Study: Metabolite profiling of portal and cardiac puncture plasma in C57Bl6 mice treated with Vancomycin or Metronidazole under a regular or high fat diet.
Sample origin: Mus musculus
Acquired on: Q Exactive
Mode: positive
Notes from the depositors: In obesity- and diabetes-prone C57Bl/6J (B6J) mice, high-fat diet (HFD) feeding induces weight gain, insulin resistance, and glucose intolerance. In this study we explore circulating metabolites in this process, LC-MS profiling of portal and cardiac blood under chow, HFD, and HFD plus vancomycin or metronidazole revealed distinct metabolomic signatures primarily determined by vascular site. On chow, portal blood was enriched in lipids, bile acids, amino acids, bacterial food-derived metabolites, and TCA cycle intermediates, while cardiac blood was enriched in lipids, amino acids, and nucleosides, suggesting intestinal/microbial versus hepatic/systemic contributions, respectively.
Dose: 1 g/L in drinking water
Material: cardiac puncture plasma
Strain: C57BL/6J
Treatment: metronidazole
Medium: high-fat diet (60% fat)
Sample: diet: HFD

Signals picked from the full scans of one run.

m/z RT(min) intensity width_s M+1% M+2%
163.132 0.38 9.7e5 7 10 -
79.021 0.39 8.7e5 2 - -
196.153 0.39 6.3e5 22 12 -
296.043 0.40 5.6e5 15 - -
140.995 0.40 1.8e5 64 - -
75.099 0.42 7.3e5 5 - -
100.111 0.48 5.0e5 12 - -
100.075 0.50 2.4e5 17 - -
114.091 0.50 2.2e5 4 - -
75.099 0.51 3.3e5 2 - -
163.132 0.52 9.1e5 7 - -
114.091 0.54 2.3e5 11 - -
111.020 0.55 2.5e5 11 - -
128.143 0.56 4.4e5 5 - -
79.021 0.57 9.1e5 8 - -
83.060 0.61 1.9e5 17 - -
79.021 0.63 9.2e5 4 - -
163.132 0.63 8.5e5 3 - -
171.148 0.63 5.5e5 5 - -
144.981 0.64 1.1e6 1 5 57
74.096 0.65 2.8e6 7 - -
163.132 0.66 8.2e5 2 - -
171.148 0.66 5.6e5 3 - -
146.979 0.66 2.7e5 19 - -
79.021 0.67 9.5e5 2 3 -
163.132 0.68 8.3e5 3 - -
79.021 0.70 9.4e5 4 - -
111.020 0.73 2.7e5 2 - -
163.132 0.74 8.3e5 2 - -
79.021 0.74 9.6e5 2 - -
171.148 0.74 5.8e5 2 - -
114.091 0.74 2.3e5 3 - -
171.148 0.77 5.5e5 1 - -
114.091 0.77 2.2e5 1 - -
163.132 0.78 9.0e5 3 - -
130.060 0.78 4.6e5 20 - -
79.021 0.78 9.5e5 4 - -
171.148 0.78 5.5e5 2 - -
226.010 0.81 2.8e5 61 - -
130.060 0.82 4.8e5 3 - -
